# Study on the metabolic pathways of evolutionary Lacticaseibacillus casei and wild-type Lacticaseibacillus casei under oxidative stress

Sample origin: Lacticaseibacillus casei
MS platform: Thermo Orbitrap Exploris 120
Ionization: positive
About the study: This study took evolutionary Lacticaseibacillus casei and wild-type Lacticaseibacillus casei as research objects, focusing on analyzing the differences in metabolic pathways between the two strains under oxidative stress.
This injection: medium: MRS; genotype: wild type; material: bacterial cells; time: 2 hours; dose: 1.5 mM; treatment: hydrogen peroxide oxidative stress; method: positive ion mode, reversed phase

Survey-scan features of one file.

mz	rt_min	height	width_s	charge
280.1856	3.39	3.6e6	2	3
680.3125	3.39	3.5e6	2	2
488.2712	3.39	3.4e6	4	1
639.3729	3.39	3.3e6	2	1
372.1769	3.39	3.0e6	2	-
386.6957	3.39	2.3e6	3	2
411.2228	3.39	1.5e7	2	1
229.1547	3.39	1.2e7	2	1
547.2980	3.39	5.9e6	3	1
728.3949	3.39	2.7e6	3	1
879.9377	3.39	2.7e6	2	2
357.1772	3.39	2.4e6	3	-
346.1975	3.40	7.7e6	6	1
684.3563	3.40	6.1e6	2	1
265.1545	3.40	5.5e6	2	1
594.2838	3.40	4.4e6	4	1
380.2182	3.40	2.7e6	2	1
638.3158	3.40	2.5e6	2	1
537.3036	3.40	2.4e6	3	-
547.2531	3.40	2.3e6	2	-
775.3685	3.40	1.1e7	3	2
217.0972	3.40	8.7e6	2	1
501.2194	3.40	5.0e6	2	1
477.2711	3.40	4.2e6	2	1
890.4425	3.40	4.1e6	4	1
539.3193	3.40	2.8e6	2	1
374.2387	3.40	2.8e6	2	-
334.1763	3.40	2.5e6	8	-
479.2978	3.40	2.4e6	2	-
772.3895	3.40	2.4e6	3	-
628.3309	3.41	1.0e7	3	1
360.2130	3.41	9.2e6	5	1
722.3185	3.41	8.3e6	2	1
757.3688	3.41	7.7e6	2	2
445.2247	3.41	5.4e6	3	2
407.7321	3.41	3.6e6	3	2
599.3908	3.41	3.1e6	2	1
403.2192	3.41	2.3e6	5	-
448.2756	3.41	4.8e6	4	1
467.2135	3.41	2.2e6	2	-
642.3466	3.42	8.2e6	2	1
243.1340	3.42	7.6e6	2	1
964.4694	3.42	4.3e6	2	2
692.3251	3.42	4.0e6	2	1
771.3905	3.42	3.5e6	3	-
633.3264	3.42	2.8e6	2	1
569.2938	3.42	2.5e6	2	-
610.3565	3.42	1.3e7	2	1
393.2098	3.42	1.3e7	2	1
245.1860	3.42	1.2e7	3	1
667.3783	3.42	8.5e6	2	1
552.2538	3.42	6.6e6	2	2
729.3434	3.42	5.7e6	2	2
432.2805	3.42	4.9e6	2	1
496.7748	3.42	4.4e6	2	2
297.1908	3.42	4.3e6	2	-
597.2890	3.42	3.8e6	2	1
336.1918	3.42	3.6e6	2	-
856.4419	3.42	2.9e6	3	1
309.5367	3.42	2.8e6	3	-
810.4068	3.42	2.4e6	2	2
813.4383	3.42	2.4e6	2	-
320.1605	3.42	2.2e6	3	-
481.2293	3.42	1.9e6	2	-
455.2143	3.42	1.3e7	2	1
529.2985	3.42	9.7e6	3	1
314.2175	3.42	5.6e6	2	-
263.1028	3.42	5.6e6	2	1
487.2403	3.42	4.4e6	2	1
244.6576	3.42	3.7e6	2	2
546.2942	3.42	3.5e6	2	-
342.2494	3.42	3.2e6	2	-
716.8814	3.42	2.6e6	2	2
448.2318	3.42	2.4e6	2	2
817.8936	3.42	2.2e6	2	2
853.4134	3.43	1.1e7	2	2
657.3577	3.43	5.7e6	2	1
277.1184	3.43	3.3e6	2	-
425.1920	3.43	1.9e6	2	1
535.7673	3.43	1.9e6	2	-
330.2389	3.43	1.4e7	3	1
492.2089	3.43	9.2e6	2	1
278.1857	3.43	6.9e6	2	2
358.1611	3.43	6.2e6	3	1
307.6792	3.43	6.2e6	2	2
302.1501	3.43	4.8e6	2	1
427.2188	3.43	3.0e6	2	-
594.7897	3.43	2.7e6	2	-
674.3503	3.43	2.5e6	3	2
564.6165	3.44	3.4e6	2	3
700.3528	3.44	2.5e6	2	-
802.9062	3.44	2.5e6	2	1
318.1466	3.44	2.5e6	3	-
229.0971	3.44	3.8e6	2	-
635.2857	3.44	3.8e6	2	1
403.2551	3.44	3.3e6	2	-
762.3496	3.44	3.0e6	2	1
532.2978	3.44	2.4e6	4	-
653.0230	3.44	2.3e6	2	3
185.1286	3.44	2.0e6	2	-
